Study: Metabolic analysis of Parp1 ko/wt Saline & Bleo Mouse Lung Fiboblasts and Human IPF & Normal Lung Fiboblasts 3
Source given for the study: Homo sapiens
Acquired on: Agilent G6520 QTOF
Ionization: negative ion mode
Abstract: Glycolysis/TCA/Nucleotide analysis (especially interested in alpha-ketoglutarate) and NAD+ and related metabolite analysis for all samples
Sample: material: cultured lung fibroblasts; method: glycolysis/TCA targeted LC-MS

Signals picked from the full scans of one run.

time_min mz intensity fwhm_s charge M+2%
18.04 269.247 5.4e2 7 - -
18.06 487.286 9.7e2 37 - -
18.07 325.015 8.3e2 18 - -
18.07 299.003 8.2e2 34 - -
18.09 330.916 7.9e2 13 - -
18.11 235.179 7.8e2 14 - -
18.11 116.070 5.5e2 15 - -
18.14 350.857 7.6e2 5 - -
18.14 227.203 7.4e2 11 - -
18.14 336.897 7.2e2 54 - -
18.14 132.934 5.8e2 13 - -
18.16 959.975 1.1e3 14 - -
18.16 227.200 8.0e2 53 - -
18.16 137.890 7.6e2 14 - -
18.16 155.946 6.3e2 22 - -
18.16 209.067 5.6e2 12 - -
18.17 192.910 5.6e2 7 - -
18.17 1010.028 4.9e2 11 - -
18.19 132.899 9.9e2 16 - -
18.19 273.880 7.3e2 8 - -
18.19 195.030 5.0e2 16 - -
18.21 196.904 1.2e3 15 - -
18.21 489.280 6.9e2 6 - -
18.21 981.689 6.5e2 10 - -
18.21 152.935 5.0e2 14 - -
18.22 292.893 6.5e2 15 - -
18.24 191.017 5.2e2 11 - -
18.26 176.046 8.9e2 8 - -
18.26 257.816 7.2e2 20 - -
18.27 285.101 1.1e3 11 - -
18.27 253.217 5.0e2 4 - -
18.27 156.987 4.9e2 5 - -
18.29 209.935 9.0e2 15 - -
18.29 257.925 5.4e2 23 - -
18.29 152.939 5.0e2 26 - -
18.31 284.267 1.2e3 51 - -
18.32 755.983 1.0e3 29 - -
18.32 1005.974 7.6e2 15 - -
18.32 235.175 5.4e2 7 - -
18.34 558.062 1.0e3 45 - -
18.34 176.044 8.1e2 20 - -
18.34 192.957 7.1e2 66 - -
18.34 156.992 5.4e2 8 - -
18.36 281.248 9.0e2 14 - -
18.36 339.036 5.9e2 13 - -
18.36 1008.003 5.6e2 11 - -
18.36 94.980 5.4e2 14 - -
18.37 130.086 5.6e2 22 - -
18.39 195.904 7.0e2 16 - -
18.41 263.051 9.2e2 12 - -
18.41 364.890 6.6e2 15 - -
18.41 255.822 6.2e2 25 - -
18.41 223.020 5.7e2 40 - -
18.42 197.805 7.2e2 25 - -
18.46 984.009 1.1e3 33 - -
18.46 121.029 5.9e2 17 - -
18.49 1007.993 5.0e2 40 - -
18.51 209.933 1.1e3 37 - -
18.51 193.053 8.3e2 28 - -
18.51 171.102 7.2e2 12 - -
18.51 235.178 7.1e2 13 - -
18.51 250.980 5.8e2 32 - -
18.52 233.926 1.2e3 9 - -
18.52 132.936 6.3e2 24 - -
18.54 345.086 8.2e2 17 - -
18.54 133.007 5.1e2 9 - -
18.56 287.910 7.5e2 50 - -
18.56 470.254 6.5e2 40 - -
18.57 503.269 5.6e2 9 - -
18.59 274.052 9.2e2 38 - -
18.59 728.996 6.0e2 31 - -
18.59 1010.021 5.1e2 17 - -
18.61 314.906 5.5e2 7 - -
18.62 364.886 7.1e2 18 - -
18.64 191.015 6.0e2 9 - -
18.64 270.936 5.3e2 30 - -
18.66 156.987 6.6e2 17 - -
18.66 305.026 6.0e2 6 - -
18.66 314.910 5.6e2 6 - -
18.67 241.215 9.5e2 8 - -
18.67 332.915 5.1e2 20 - -
18.69 299.003 8.7e2 26 - -
18.69 581.958 7.7e2 8 - -
18.69 253.215 6.5e2 34 - -
18.69 212.927 4.9e2 11 - -
18.71 344.074 9.9e2 21 - -
18.71 325.016 9.6e2 27 - -
18.71 285.101 8.6e2 9 - -
18.71 369.022 7.2e2 10 - -
18.71 1080.006 7.0e2 41 - -
18.71 176.986 6.9e2 15 - -
18.71 978.977 6.4e2 55 - -
18.72 425.015 7.2e2 10 - -
18.72 255.092 6.6e2 18 - -
18.72 289.065 5.3e2 12 - -
18.72 152.938 5.0e2 5 - -
18.72 968.997 4.9e2 26 - -
18.74 336.898 8.5e2 10 - -
18.74 345.082 6.6e2 6 - -
18.76 259.023 1.1e3 25 - -
18.76 420.972 6.1e2 15 - -
18.79 196.902 5.8e2 37 - -
18.79 503.275 5.4e2 24 - -
18.79 353.005 5.4e2 11 - -
18.79 135.034 5.3e2 11 - -
18.81 192.958 8.1e2 29 - -
18.81 121.029 6.8e2 12 - -
18.81 219.845 5.7e2 24 - -
18.81 693.976 4.9e2 11 - -
18.82 856.979 8.0e2 37 - -
18.82 364.890 7.8e2 16 - -
18.82 248.043 6.9e2 23 - -
18.84 257.924 6.7e2 32 - -
18.84 332.920 6.7e2 6 - -
18.84 171.100 5.1e2 6 - -
18.86 116.970 1.2e3 46 - -
18.86 312.908 8.7e2 33 - -
18.87 635.357 5.9e2 55 - -
18.87 171.138 5.6e2 8 - -
18.89 195.030 6.1e2 16 - -
18.91 364.884 6.8e2 25 - -
18.92 214.911 6.9e2 13 - -
18.92 253.218 4.9e2 19 - -
18.94 843.386 1.0e3 11 2 -
18.96 728.992 6.9e2 8 - -
18.96 339.033 6.6e2 7 - -
18.97 171.103 8.2e2 23 - -
18.97 257.819 6.7e2 22 - -
18.99 693.971 5.2e2 13 - -
19.02 233.924 1.2e3 30 - -
19.02 487.287 1.1e3 8 - -
19.04 241.218 1.1e3 30 - -
19.04 284.266 9.7e2 33 - -
19.04 305.021 7.1e2 21 - -
19.04 725.533 5.0e2 23 - -
19.07 301.012 1.1e3 11 - -
19.09 129.092 5.8e2 30 - -
19.11 371.970 5.7e2 10 - -
19.12 87.010 5.6e2 10 - -
19.12 989.015 5.0e2 9 - -
19.14 194.904 1.1e3 10 - -
19.14 994.032 5.0e2 9 - -
19.16 116.025 1.2e3 14 - -
19.16 208.071 7.4e2 18 - -
19.17 982.394 8.6e2 7 - -
19.17 581.955 6.8e2 37 - -
19.17 171.137 6.3e2 16 - -
19.19 155.946 7.6e2 52 - -
19.19 332.911 6.2e2 11 - -
19.21 285.099 1.1e3 27 - -
19.21 410.080 6.4e2 18 - -
19.21 171.135 6.4e2 8 - -
19.21 503.266 5.1e2 6 - -
19.22 301.015 1.1e3 10 - -
19.22 229.008 7.5e2 14 - -
19.22 197.806 7.0e2 24 - -
19.22 132.936 6.2e2 39 - -
19.22 156.988 5.9e2 14 - -
19.22 728.995 5.7e2 19 - -
19.22 433.294 5.6e2 42 - -
19.24 417.091 6.1e2 15 - -
19.26 259.019 8.3e2 15 - -
19.27 312.911 8.4e2 14 - -
19.27 85.029 8.3e2 18 - -
19.27 229.013 5.9e2 8 - -
19.27 156.943 5.4e2 11 - -
19.29 579.023 8.5e2 18 - -
19.31 194.907 1.1e3 13 - -
19.31 257.922 8.3e2 11 - -
19.31 223.019 5.4e2 22 - -
19.32 235.181 8.5e2 44 - -
19.32 299.006 7.1e2 23 - -
19.32 136.892 6.7e2 19 - -
19.34 229.009 8.4e2 7 - -
19.34 364.888 6.9e2 11 - -
19.34 196.983 5.4e2 12 - -
19.36 433.292 5.4e2 16 - -
19.37 227.201 8.3e2 44 - -
19.37 253.215 5.7e2 22 - -
19.37 287.909 5.4e2 7 - -
19.37 994.029 5.2e2 21 - -
19.39 1005.970 9.4e2 45 - -
19.39 339.032 5.6e2 11 - -
19.39 345.087 5.5e2 11 - -
19.41 250.980 6.3e2 28 - -
19.42 234.921 1.0e3 24 - -
19.42 274.050 9.3e2 34 - -
19.42 882.020 6.9e2 104 - -
19.42 1007.997 6.7e2 67 - -
19.42 152.936 5.1e2 19 - -
19.44 171.103 6.3e2 12 - -
19.44 332.915 6.0e2 10 - -
19.44 909.056 5.7e2 98 - -
19.46 259.019 1.0e3 37 - -
19.46 208.067 6.1e2 10 - -
19.46 155.943 5.4e2 8 - -
19.49 248.043 6.5e2 20 - -
19.51 1063.020 1.1e3 7 - -
19.51 171.134 7.7e2 13 - -
19.51 856.980 7.7e2 35 - -
